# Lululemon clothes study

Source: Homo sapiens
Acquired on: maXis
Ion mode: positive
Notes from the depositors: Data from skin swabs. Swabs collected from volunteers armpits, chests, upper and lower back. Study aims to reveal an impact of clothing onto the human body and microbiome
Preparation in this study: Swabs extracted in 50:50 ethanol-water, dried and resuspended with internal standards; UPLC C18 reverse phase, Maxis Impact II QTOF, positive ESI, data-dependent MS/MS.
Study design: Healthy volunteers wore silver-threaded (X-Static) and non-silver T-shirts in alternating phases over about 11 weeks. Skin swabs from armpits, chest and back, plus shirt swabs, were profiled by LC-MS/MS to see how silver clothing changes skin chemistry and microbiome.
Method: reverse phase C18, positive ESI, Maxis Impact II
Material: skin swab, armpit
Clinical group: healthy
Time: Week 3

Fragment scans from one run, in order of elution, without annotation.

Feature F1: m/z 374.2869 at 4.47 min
#	mass/charge	rel. int. [%]
1	85.031	8
2	93.070	3
3	105.073	2
4	125.098	3
5	129.077	2
6	139.112	2
7	144.103	2
8	145.049	11
9	145.106	2
10	151.150	2
11	176.118	2
12	204.106	3
13	232.133	3
14	256.214	3
15	293.215	3
16	297.212	3
17	298.211	3
18	314.204	2
19	339.204	2
20	372.224	2
21	372.272	10
22	374.290	100

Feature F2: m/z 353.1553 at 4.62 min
#	mass/charge	rel. int. [%]
1	85.008	6
2	85.028	8
3	95.079	8
4	116.082	6
5	133.104	4
6	135.117	7
7	161.127	6
8	165.146	5
9	165.164	8
10	173.128	4
11	175.178	5
12	183.069	8
13	184.073	8
14	200.134	8
15	211.171	7
16	284.258	6
17	295.188	7
18	296.213	6
19	319.206	6
20	337.240	4
21	337.844	4
22	353.158	100

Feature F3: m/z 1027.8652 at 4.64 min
#	mass/charge	rel. int. [%]
1	240.232	100
2	241.234	32
3	343.294	47
4	344.299	14
5	685.581	51
6	686.585	25
7	687.590	9
8	688.587	3

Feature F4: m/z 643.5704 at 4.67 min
#	mass/charge	rel. int. [%]
1	143.074	32
2	159.111	26
3	161.082	23
4	162.111	22
5	181.156	23
6	240.230	100
7	241.234	32
8	245.170	31
9	301.297	51
10	310.187	23
11	323.200	31
12	342.263	48
13	343.297	27
14	345.316	24
15	367.064	24
16	368.263	26
17	428.189	25
18	556.339	26
19	583.267	24
20	611.378	24
21	623.316	27
22	641.313	39

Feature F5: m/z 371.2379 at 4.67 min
#	mass/charge	rel. int. [%]
1	111.048	13
2	135.080	11
3	160.128	13
4	164.073	11
5	167.102	15
6	183.113	15
7	209.127	22
8	226.128	17
9	241.201	15
10	244.235	12
11	255.205	19
12	266.153	15
13	268.142	12
14	270.244	12
15	311.282	15
16	335.214	12
17	350.207	12
18	353.198	12
19	355.262	66
20	356.260	13
21	369.284	19
22	371.241	100

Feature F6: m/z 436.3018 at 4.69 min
#	mass/charge	rel. int. [%]
1	99.079	11
2	111.048	9
3	121.008	9
4	131.105	11
5	139.051	9
6	145.088	8
7	147.123	10
8	149.098	8
9	156.096	9
10	159.119	9
11	161.131	10
12	197.117	12
13	199.118	9
14	239.179	8
15	260.157	9
16	289.178	9
17	343.235	9
18	351.184	10
19	365.212	11
20	417.152	8
21	434.266	15
22	436.305	100

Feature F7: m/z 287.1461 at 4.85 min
#	mass/charge	rel. int. [%]
1	99.081	10
2	113.060	100
3	114.059	11
4	129.089	7
5	135.078	8
6	135.113	11
7	164.152	7
8	177.160	8
9	178.060	7
10	187.115	11
11	193.189	8
12	209.012	9
13	217.072	8
14	240.233	20
15	241.235	36
16	242.234	10
17	250.251	15
18	268.249	7
19	271.190	7
20	276.111	11
21	285.289	37
22	285.318	15

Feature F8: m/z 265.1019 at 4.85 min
#	mass/charge	rel. int. [%]
1	95.075	14
2	96.878	9
3	99.042	9
4	99.056	13
5	105.072	20
6	123.083	18
7	124.992	15
8	131.976	15
9	135.096	19
10	161.128	20
11	170.190	18
12	176.149	12
13	177.163	14
14	184.071	11
15	209.124	14
16	225.841	13
17	229.193	10
18	245.145	20
19	247.153	27
20	249.102	15
21	249.146	10
22	265.105	100

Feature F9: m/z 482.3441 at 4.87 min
#	mass/charge	rel. int. [%]
1	85.076	10
2	127.112	11
3	153.093	12
4	159.120	11
5	165.126	11
6	184.081	10
7	185.093	11
8	194.131	12
9	209.144	10
10	229.172	11
11	238.142	17
12	261.141	10
13	281.177	11
14	285.222	10
15	287.038	10
16	299.123	10
17	318.146	10
18	321.134	13
19	339.119	11
20	407.205	11
21	467.014	11
22	482.347	100

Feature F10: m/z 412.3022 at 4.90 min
#	mass/charge	rel. int. [%]
1	84.095	12
2	95.086	25
3	118.095	13
4	121.100	11
5	123.080	15
6	125.088	15
7	129.107	12
8	133.097	11
9	144.102	12
10	146.057	12
11	157.093	12
12	215.102	13
13	215.178	11
14	217.072	14
15	229.112	17
16	235.088	13
17	273.148	13
18	308.254	11
19	341.242	11
20	351.221	12
21	410.289	60
22	412.303	100

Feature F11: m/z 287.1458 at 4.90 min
#	mass/charge	rel. int. [%]
1	95.108	6
2	109.062	7
3	109.105	5
4	113.060	100
5	114.064	6
6	126.106	7
7	135.115	7
8	139.112	8
9	153.095	8
10	153.164	7
11	167.113	9
12	235.214	6
13	240.191	8
14	240.231	27
15	241.232	7
16	251.210	6
17	268.194	8
18	269.212	5
19	272.191	5
20	285.125	6
21	285.189	6
22	285.286	14

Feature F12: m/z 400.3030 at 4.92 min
#	mass/charge	rel. int. [%]
1	95.085	12
2	109.099	19
3	123.083	12
4	146.057	10
5	165.175	9
6	171.114	10
7	183.172	9
8	191.138	9
9	207.099	9
10	207.142	9
11	218.138	10
12	269.193	10
13	284.120	9
14	294.041	11
15	306.205	12
16	311.184	10
17	320.301	9
18	329.275	9
19	339.222	10
20	347.269	10
21	352.177	9
22	400.304	100

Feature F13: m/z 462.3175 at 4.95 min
#	mass/charge	rel. int. [%]
1	93.072	9
2	94.037	9
3	105.071	9
4	147.077	10
5	163.110	11
6	170.094	9
7	181.064	8
8	201.022	9
9	203.137	9
10	222.106	11
11	230.244	18
12	231.252	19
13	232.135	10
14	249.142	16
15	258.098	9
16	277.177	10
17	397.248	9
18	425.206	9
19	443.273	9
20	459.481	12
21	460.496	16
22	462.320	100

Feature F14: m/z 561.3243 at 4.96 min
#	mass/charge	rel. int. [%]
1	125.095	59
2	157.089	35
3	171.101	51
4	189.111	32
5	213.110	53
6	227.126	100
7	232.126	38
8	245.135	71
9	355.211	32
10	356.205	28
11	369.228	64
12	373.218	76
13	374.216	38
14	387.235	52
15	401.214	97
16	415.231	43
17	416.227	36
18	523.305	28
19	524.262	28
20	525.310	72
21	543.311	75
22	544.315	47

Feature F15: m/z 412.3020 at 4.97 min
#	mass/charge	rel. int. [%]
1	85.029	8
2	93.074	8
3	97.067	9
4	101.091	12
5	106.052	8
6	118.045	13
7	118.105	11
8	119.088	9
9	120.034	9
10	129.068	9
11	149.129	9
12	151.113	9
13	173.135	9
14	185.114	9
15	192.182	9
16	207.210	10
17	211.217	8
18	357.270	10
19	388.198	8
20	410.192	18
21	410.287	19
22	412.302	100

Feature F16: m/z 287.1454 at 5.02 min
#	mass/charge	rel. int. [%]
1	101.047	8
2	113.059	100
3	114.061	8
4	114.091	9
5	138.108	15
6	160.120	7
7	161.089	8
8	167.130	6
9	167.151	12
10	173.060	6
11	182.106	11
12	209.155	11
13	240.229	28
14	241.213	9
15	250.184	7
16	268.268	18
17	268.297	6
18	269.274	8
19	271.212	8
20	285.124	11
21	285.287	7
22	285.309	10

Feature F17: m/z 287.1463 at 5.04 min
#	mass/charge	rel. int. [%]
1	97.066	10
2	109.101	17
3	113.060	100
4	114.061	12
5	123.117	12
6	135.059	9
7	148.119	15
8	160.120	16
9	183.136	10
10	197.186	11
11	205.183	12
12	227.060	10
13	240.229	11
14	241.148	11
15	241.233	9
16	247.119	9
17	251.190	15
18	267.199	11
19	268.193	16
20	268.232	16
21	268.262	33
22	285.290	11

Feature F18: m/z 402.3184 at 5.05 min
#	mass/charge	rel. int. [%]
1	85.031	11
2	86.031	3
3	95.083	3
4	97.103	5
5	99.081	3
6	103.075	3
7	123.082	3
8	144.102	5
9	145.048	6
10	149.132	3
11	204.121	4
12	205.193	3
13	223.204	5
14	249.221	3
15	251.240	3
16	265.097	5
17	267.157	3
18	322.308	3
19	325.237	5
20	400.260	4
21	400.304	12
22	402.320	100

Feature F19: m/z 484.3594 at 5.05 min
#	mass/charge	rel. int. [%]
1	85.031	5
2	99.041	6
3	111.080	4
4	119.088	4
5	149.132	4
6	161.124	5
7	167.135	4
8	169.155	5
9	173.140	5
10	204.126	4
11	219.012	5
12	241.154	5
13	242.200	5
14	245.233	5
15	281.250	8
16	293.143	4
17	316.241	4
18	330.175	5
19	360.121	5
20	454.233	4
21	456.260	5
22	484.361	100

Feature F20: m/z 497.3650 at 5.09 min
#	mass/charge	rel. int. [%]
1	85.065	25
2	117.091	21
3	131.107	100
4	135.084	21
5	161.094	26
6	167.040	26
7	173.115	22
8	185.112	32
9	189.146	39
10	198.138	23
11	208.097	20
12	245.151	26
13	247.175	29
14	261.121	27
15	261.150	23
16	271.186	25
17	291.118	25
18	378.230	20
19	405.262	20
20	408.717	32
21	460.311	23
22	477.286	23

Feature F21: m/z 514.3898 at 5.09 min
#	mass/charge	rel. int. [%]
1	101.059	31
2	114.065	32
3	117.093	31
4	131.107	99
5	132.111	38
6	149.122	29
7	189.147	38
8	191.068	29
9	227.132	67
10	233.183	28
11	247.184	56
12	251.193	32
13	291.192	31
14	291.221	34
15	329.217	28
16	431.215	33
17	459.314	28
18	487.811	28
19	497.366	100
20	512.307	39
21	512.343	28
22	514.394	59

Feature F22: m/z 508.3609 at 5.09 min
#	mass/charge	rel. int. [%]
1	97.060	10
2	106.071	12
3	121.101	10
4	127.073	10
5	147.115	11
6	201.169	11
7	215.157	10
8	241.180	11
9	253.176	10
10	255.096	11
11	258.073	12
12	267.053	9
13	287.125	9
14	318.175	9
15	327.135	11
16	349.171	9
17	409.253	10
18	455.325	9
19	480.472	10
20	488.330	9
21	506.397	9
22	508.360	100

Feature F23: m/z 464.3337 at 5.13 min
#	mass/charge	rel. int. [%]
1	85.066	3
2	91.054	6
3	99.081	9
4	101.057	3
5	105.069	3
6	109.055	3
7	117.065	4
8	131.051	3
9	144.102	5
10	146.102	3
11	148.088	4
12	148.129	3
13	153.098	3
14	157.048	3
15	171.117	7
16	183.083	3
17	189.126	8
18	189.163	3
19	291.160	7
20	292.161	4
21	462.330	4
22	464.336	100

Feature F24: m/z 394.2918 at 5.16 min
#	mass/charge	rel. int. [%]
1	93.072	15
2	109.103	7
3	113.093	7
4	121.099	8
5	131.083	8
6	144.076	8
7	149.101	7
8	157.046	7
9	159.114	7
10	163.149	7
11	177.121	8
12	191.140	9
13	191.193	7
14	209.110	7
15	223.090	7
16	233.191	7
17	245.121	8
18	250.219	7
19	333.205	11
20	392.240	9
21	392.284	9
22	394.296	100

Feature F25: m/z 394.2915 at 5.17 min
#	mass/charge	rel. int. [%]
1	85.029	13
2	91.060	15
3	99.079	13
4	105.074	12
5	125.097	17
6	144.109	17
7	156.047	13
8	157.096	14
9	165.128	13
10	167.069	13
11	177.134	14
12	191.178	16
13	203.103	13
14	252.160	14
15	264.234	14
16	333.161	14
17	333.203	20
18	335.247	18
19	350.203	12
20	392.270	22
21	392.303	12
22	394.294	100

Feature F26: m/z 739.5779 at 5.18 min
#	mass/charge	rel. int. [%]
1	95.052	7
2	157.096	6
3	178.129	6
4	191.177	7
5	210.812	6
6	219.101	7
7	245.142	6
8	249.124	6
9	268.261	46
10	312.223	7
11	357.229	7
12	370.214	6
13	370.294	100
14	371.298	28
15	480.495	7
16	481.294	7
17	517.288	6
18	538.300	6
19	704.425	8
20	718.421	6
21	737.684	6
22	739.583	12

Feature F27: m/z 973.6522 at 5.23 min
#	mass/charge	rel. int. [%]
1	268.263	98
2	269.265	23
3	290.241	4
4	370.293	9
5	371.325	100
6	372.328	32
7	373.328	5
8	393.307	8
9	394.306	3

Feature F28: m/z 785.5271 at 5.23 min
#	mass/charge	rel. int. [%]
1	95.047	7
2	268.263	100
3	269.263	9
4	277.067	8
5	290.238	8
6	304.096	7
7	348.270	7
8	349.189	7
9	370.175	7
10	370.281	10
11	371.324	40
12	372.326	27
13	375.099	10
14	392.274	7
15	393.310	20
16	411.285	8
17	414.315	10
18	460.840	7
19	538.178	7
20	549.370	7
21	701.386	7
22	751.468	7

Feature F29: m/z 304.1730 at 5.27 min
#	mass/charge	rel. int. [%]
1	83.090	6
2	95.049	6
3	113.028	6
4	113.060	100
5	114.063	12
6	131.035	6
7	137.061	7
8	137.095	6
9	141.089	11
10	149.088	5
11	179.100	6
12	185.017	5
13	216.104	4
14	228.148	5
15	243.165	4
16	275.076	4
17	281.040	7
18	285.097	5
19	285.185	4
20	287.151	4
21	289.238	7
22	302.176	5

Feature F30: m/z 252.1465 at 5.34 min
#	mass/charge	rel. int. [%]
1	95.079	7
2	115.003	7
3	123.085	8
4	125.052	9
5	130.994	8
6	144.064	8
7	159.111	10
8	170.125	9
9	173.055	11
10	174.091	39
11	182.119	6
12	186.045	9
13	191.060	6
14	202.108	13
15	203.106	11
16	228.753	9
17	231.096	9
18	231.124	19
19	231.268	15
20	235.052	10
21	249.100	8
22	252.148	100

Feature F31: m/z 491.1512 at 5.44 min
#	mass/charge	rel. int. [%]
1	105.034	17
2	106.026	7
3	111.084	7
4	149.061	26
5	161.096	11
6	227.129	6
7	241.043	6
8	256.062	7
9	285.067	10
10	319.042	6
11	334.096	100
12	335.100	19
13	335.761	10
14	371.076	11
15	389.087	10
16	436.325	7
17	453.344	9
18	459.718	7
19	475.103	9
20	488.326	8
21	489.290	11
22	489.333	28

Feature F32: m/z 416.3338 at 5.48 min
#	mass/charge	rel. int. [%]
1	85.030	11
2	103.063	3
3	109.101	4
4	118.090	4
5	135.119	4
6	145.051	5
7	147.077	3
8	148.120	3
9	155.105	3
10	167.112	4
11	194.972	3
12	217.028	4
13	227.128	7
14	252.252	4
15	307.174	4
16	335.217	3
17	357.265	3
18	379.297	3
19	398.269	4
20	399.242	5
21	414.319	4
22	416.336	100

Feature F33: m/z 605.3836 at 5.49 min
#	mass/charge	rel. int. [%]
1	107.082	25
2	125.102	21
3	127.082	30
4	197.105	21
5	218.200	19
6	221.145	26
7	246.153	23
8	267.134	21
9	293.183	19
10	307.174	23
11	323.196	21
12	331.139	19
13	337.106	40
14	353.187	28
15	393.289	19
16	449.708	19
17	463.230	19
18	521.339	23
19	567.318	21
20	603.375	41
21	603.423	27
22	605.385	100

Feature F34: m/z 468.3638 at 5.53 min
#	mass/charge	rel. int. [%]
1	85.030	9
2	95.086	7
3	99.079	6
4	116.082	7
5	142.091	5
6	144.102	5
7	145.100	5
8	149.137	5
9	175.145	5
10	201.149	9
11	209.147	5
12	215.054	7
13	221.201	6
14	287.230	5
15	289.253	10
16	307.202	6
17	307.263	14
18	359.264	6
19	435.320	5
20	466.267	6
21	466.352	8
22	468.367	100

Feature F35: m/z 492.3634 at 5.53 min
#	mass/charge	rel. int. [%]
1	100.085	7
2	105.068	7
3	109.103	6
4	133.087	6
5	133.099	6
6	144.121	6
7	145.098	8
8	160.110	6
9	175.119	6
10	195.106	6
11	199.129	8
12	225.066	6
13	229.174	6
14	233.189	6
15	293.173	8
16	311.134	6
17	341.142	6
18	410.188	7
19	427.154	6
20	455.308	9
21	490.281	12
22	492.367	100

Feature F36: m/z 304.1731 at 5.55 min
#	mass/charge	rel. int. [%]
1	107.084	8
2	113.060	100
3	114.061	10
4	151.006	8
5	152.072	8
6	152.109	10
7	197.052	10
8	209.124	12
9	229.190	10
10	245.117	14
11	253.147	17
12	257.283	16
13	269.209	9
14	273.154	11
15	280.126	12
16	284.296	33
17	285.262	14
18	285.306	10
19	287.153	16
20	302.158	8
21	302.278	12
22	302.310	27

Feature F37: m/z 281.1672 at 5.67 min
#	mass/charge	rel. int. [%]
1	91.052	9
2	97.093	11
3	133.062	11
4	143.066	10
5	154.060	12
6	167.103	10
7	174.091	25
8	181.130	11
9	201.090	12
10	203.114	77
11	229.072	16
12	229.199	10
13	231.091	16
14	232.130	11
15	245.135	10
16	246.084	9
17	260.145	10
18	263.124	10
19	263.198	19
20	268.115	10
21	271.127	10
22	281.169	100

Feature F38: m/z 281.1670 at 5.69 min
#	mass/charge	rel. int. [%]
1	95.113	13
2	107.012	11
3	113.061	22
4	115.084	11
5	121.104	11
6	133.064	14
7	173.048	11
8	174.091	16
9	181.118	13
10	195.141	14
11	203.112	30
12	205.157	11
13	211.040	12
14	211.066	11
15	213.091	13
16	220.113	19
17	231.080	11
18	250.096	15
19	260.140	15
20	262.110	12
21	263.206	14
22	281.170	100

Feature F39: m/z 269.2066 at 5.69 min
#	mass/charge	rel. int. [%]
1	94.071	7
2	95.086	9
3	99.065	8
4	99.079	4
5	119.114	6
6	125.081	7
7	125.103	10
8	133.097	4
9	153.107	6
10	155.090	6
11	155.892	6
12	165.105	11
13	189.116	10
14	193.006	7
15	205.031	6
16	224.108	9
17	229.944	11
18	235.201	3
19	251.199	5
20	266.253	3
21	269.208	100

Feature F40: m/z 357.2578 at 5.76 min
#	mass/charge	rel. int. [%]
1	95.085	9
2	97.105	9
3	102.095	12
4	125.099	9
5	127.111	9
6	156.059	11
7	163.077	7
8	229.127	8
9	231.072	8
10	231.199	8
11	249.196	7
12	249.218	10
13	263.195	10
14	282.276	22
15	283.212	11
16	287.133	7
17	297.201	8
18	303.205	8
19	309.073	7
20	321.202	7
21	355.335	9
22	357.261	100

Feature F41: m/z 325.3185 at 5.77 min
#	mass/charge	rel. int. [%]
1	125.135	4
2	141.011	5
3	159.016	5
4	174.983	6
5	177.171	6
6	181.124	6
7	192.056	5
8	193.125	5
9	195.026	6
10	209.119	6
11	219.081	7
12	219.172	5
13	223.096	7
14	261.060	5
15	261.183	5
16	278.180	6
17	281.301	6
18	294.297	5
19	296.287	10
20	297.246	4
21	309.232	4
22	325.322	100

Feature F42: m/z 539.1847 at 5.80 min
#	mass/charge	rel. int. [%]
1	87.042	6
2	95.052	7
3	123.083	6
4	137.094	7
5	157.122	10
6	214.148	7
7	215.162	11
8	227.123	8
9	229.142	9
10	273.199	7
11	291.219	7
12	306.209	7
13	309.195	6
14	349.220	6
15	425.196	6
16	456.296	8
17	477.335	7
18	523.384	9
19	524.389	21
20	525.399	7
21	537.335	10
22	539.189	100

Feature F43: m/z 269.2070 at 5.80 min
#	mass/charge	rel. int. [%]
1	95.091	14
2	97.062	14
3	107.076	16
4	109.068	16
5	109.099	21
6	112.973	17
7	121.107	16
8	133.115	14
9	137.111	14
10	137.132	14
11	165.075	17
12	169.153	16
13	183.161	17
14	193.194	18
15	217.192	31
16	223.093	17
17	223.207	32
18	235.205	30
19	251.202	33
20	253.211	25
21	257.063	16
22	269.207	100

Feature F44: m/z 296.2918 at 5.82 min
#	mass/charge	rel. int. [%]
1	95.086	15
2	109.063	12
3	117.084	17
4	119.081	12
5	133.099	11
6	152.106	8
7	163.077	8
8	165.161	8
9	175.112	9
10	179.100	13
11	179.140	9
12	201.166	11
13	203.054	8
14	209.152	12
15	217.098	12
16	219.218	12
17	239.105	10
18	243.212	9
19	277.208	13
20	279.243	11
21	294.313	11
22	296.292	100

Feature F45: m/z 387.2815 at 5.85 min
#	mass/charge	rel. int. [%]
1	86.031	31
2	115.080	23
3	117.091	100
4	118.090	21
5	133.067	26
6	135.082	33
7	146.120	21
8	172.126	23
9	175.133	23
10	176.140	26
11	176.959	22
12	222.983	29
13	233.172	35
14	257.220	22
15	271.168	31
16	291.220	23
17	309.139	32
18	326.322	23
19	327.071	31
20	337.299	20
21	365.257	33
22	367.266	20

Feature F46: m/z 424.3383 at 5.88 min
#	mass/charge	rel. int. [%]
1	85.028	16
2	87.031	9
3	97.103	7
4	98.101	8
5	99.042	11
6	151.114	9
7	165.086	7
8	171.116	9
9	205.052	7
10	208.181	8
11	209.136	7
12	227.130	10
13	245.228	8
14	252.179	9
15	255.174	7
16	283.189	10
17	310.201	7
18	323.129	8
19	405.166	11
20	409.145	8
21	414.808	8
22	424.342	100

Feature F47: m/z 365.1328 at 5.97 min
#	mass/charge	rel. int. [%]
1	151.145	24
2	159.104	18
3	184.073	12
4	195.134	16
5	197.011	19
6	211.148	19
7	213.048	16
8	225.150	16
9	269.114	12
10	272.151	16
11	281.298	15
12	283.131	12
13	287.822	15
14	309.150	12
15	331.197	12
16	347.265	19
17	349.280	13
18	349.324	18
19	350.292	11
20	363.189	16
21	363.253	14
22	365.137	100

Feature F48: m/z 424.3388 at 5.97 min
#	mass/charge	rel. int. [%]
1	85.033	13
2	163.992	7
3	166.159	6
4	167.141	6
5	173.160	5
6	177.163	6
7	192.183	6
8	203.055	5
9	209.078	5
10	223.167	5
11	237.157	6
12	265.257	8
13	322.220	5
14	322.310	100
15	323.313	20
16	324.329	5
17	389.213	5
18	403.141	5
19	407.234	5
20	407.302	5
21	408.284	5
22	424.343	57

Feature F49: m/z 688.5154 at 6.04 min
#	mass/charge	rel. int. [%]
1	101.057	10
2	131.106	32
3	149.118	9
4	161.059	8
5	177.119	8
6	185.133	9
7	189.153	25
8	207.159	13
9	234.021	10
10	256.185	11
11	259.168	8
12	327.042	10
13	349.243	11
14	365.136	10
15	399.180	19
16	427.097	8
17	432.231	10
18	499.308	10
19	666.840	9
20	669.402	12
21	671.507	13
22	688.520	100

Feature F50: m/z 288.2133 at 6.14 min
#	mass/charge	rel. int. [%]
1	86.099	13
2	101.053	10
3	113.042	13
4	113.061	57
5	114.050	11
6	114.065	46
7	115.063	8
8	159.119	17
9	197.173	14
10	209.156	13
11	213.173	17
12	217.862	10
13	225.060	11
14	233.084	11
15	233.190	10
16	245.170	11
17	255.125	10
18	261.199	11
19	271.189	100
20	272.191	32
21	273.192	13
22	286.320	10

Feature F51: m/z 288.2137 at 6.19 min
#	mass/charge	rel. int. [%]
1	113.059	100
2	114.067	13
3	151.018	11
4	163.152	21
5	183.045	18
6	187.144	16
7	200.162	10
8	209.066	14
9	213.108	15
10	223.063	10
11	255.166	8
12	271.187	39
13	271.231	13
14	272.196	25
15	286.295	11
16	286.305	9

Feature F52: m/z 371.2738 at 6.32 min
#	mass/charge	rel. int. [%]
1	93.068	12
2	124.090	11
3	125.135	10
4	155.105	8
5	163.090	6
6	187.027	7
7	197.150	8
8	201.147	9
9	207.127	14
10	243.079	7
11	268.236	5
12	268.263	14
13	269.270	15
14	275.235	7
15	317.280	9
16	337.226	9
17	355.072	7
18	355.245	7
19	356.067	5
20	365.173	7
21	369.299	12
22	371.277	100

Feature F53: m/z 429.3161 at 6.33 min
#	mass/charge	rel. int. [%]
1	97.070	8
2	111.082	9
3	159.084	7
4	166.094	10
5	173.104	8
6	179.116	6
7	185.115	7
8	227.132	9
9	247.122	6
10	279.167	8
11	291.264	6
12	293.164	9
13	319.181	7
14	324.009	15
15	340.297	7
16	353.217	6
17	385.258	6
18	411.278	7
19	424.854	7
20	426.355	11
21	427.355	15
22	429.319	100

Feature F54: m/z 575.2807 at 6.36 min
#	mass/charge	rel. int. [%]
1	89.057	6
2	145.079	3
3	151.118	3
4	177.113	5
5	208.037	2
6	221.139	5
7	239.081	4
8	239.152	3
9	309.125	4
10	327.196	3
11	407.269	3
12	428.316	3
13	455.328	10
14	456.345	4
15	495.330	4
16	495.391	13
17	496.391	5
18	497.393	3
19	513.403	2
20	572.264	2
21	573.357	2
22	575.283	100

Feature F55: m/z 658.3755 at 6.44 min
#	mass/charge	rel. int. [%]
1	233.072	5
2	561.299	4
3	561.398	100
4	562.400	31
5	563.403	8
6	577.366	4

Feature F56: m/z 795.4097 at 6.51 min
#	mass/charge	rel. int. [%]
1	89.060	4
2	99.053	4
3	119.103	4
4	133.098	4
5	165.023	4
6	287.146	4
7	315.223	4
8	368.243	4
9	675.466	20
10	676.407	5
11	676.471	13
12	686.448	4
13	693.481	11
14	694.474	7
15	695.487	10
16	696.492	5
17	715.519	9
18	716.520	5
19	792.394	4
20	792.500	4
21	792.624	4
22	795.414	100

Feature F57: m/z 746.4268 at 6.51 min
#	mass/charge	rel. int. [%]
1	186.015	3
2	221.131	3
3	230.098	4
4	294.215	3
5	305.092	3
6	308.093	3
7	337.237	3
8	375.208	4
9	440.332	3
10	475.266	4
11	489.313	4
12	577.366	3
13	644.430	5
14	649.368	8
15	649.449	100
16	650.453	40
17	651.445	13
18	652.450	4
19	699.448	4
20	729.396	4
21	743.568	6
22	744.577	5

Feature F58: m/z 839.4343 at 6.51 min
#	mass/charge	rel. int. [%]
1	143.143	4
2	175.093	4
3	228.970	4
4	235.137	4
5	251.162	4
6	283.174	4
7	421.274	4
8	436.267	4
9	444.231	5
10	669.311	5
11	719.487	15
12	719.771	4
13	720.496	7
14	737.348	4
15	737.510	5
16	738.510	23
17	739.503	6
18	740.506	4
19	759.536	4
20	777.547	4
21	837.552	31
22	839.444	100

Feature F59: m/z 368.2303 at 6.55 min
#	mass/charge	rel. int. [%]
1	89.060	28
2	107.072	18
3	133.085	27
4	149.118	18
5	154.073	24
6	173.048	19
7	174.091	19
8	203.113	26
9	207.073	18
10	219.033	17
11	231.089	22
12	232.136	21
13	243.209	19
14	261.160	18
15	271.121	22
16	289.110	19
17	296.176	20
18	310.194	21
19	324.324	22
20	327.205	19
21	330.180	19
22	368.230	100

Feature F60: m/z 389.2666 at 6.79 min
#	mass/charge	rel. int. [%]
1	81.031	35
2	99.081	77
3	100.085	35
4	101.100	37
5	108.080	19
6	115.074	42
7	117.093	100
8	135.122	23
9	145.053	17
10	157.122	67
11	175.133	50
12	193.128	17
13	207.030	17
14	225.082	18
15	233.177	39
16	251.169	17
17	274.211	20
18	277.046	22
19	295.192	22
20	349.260	21
21	353.240	26
22	373.229	19
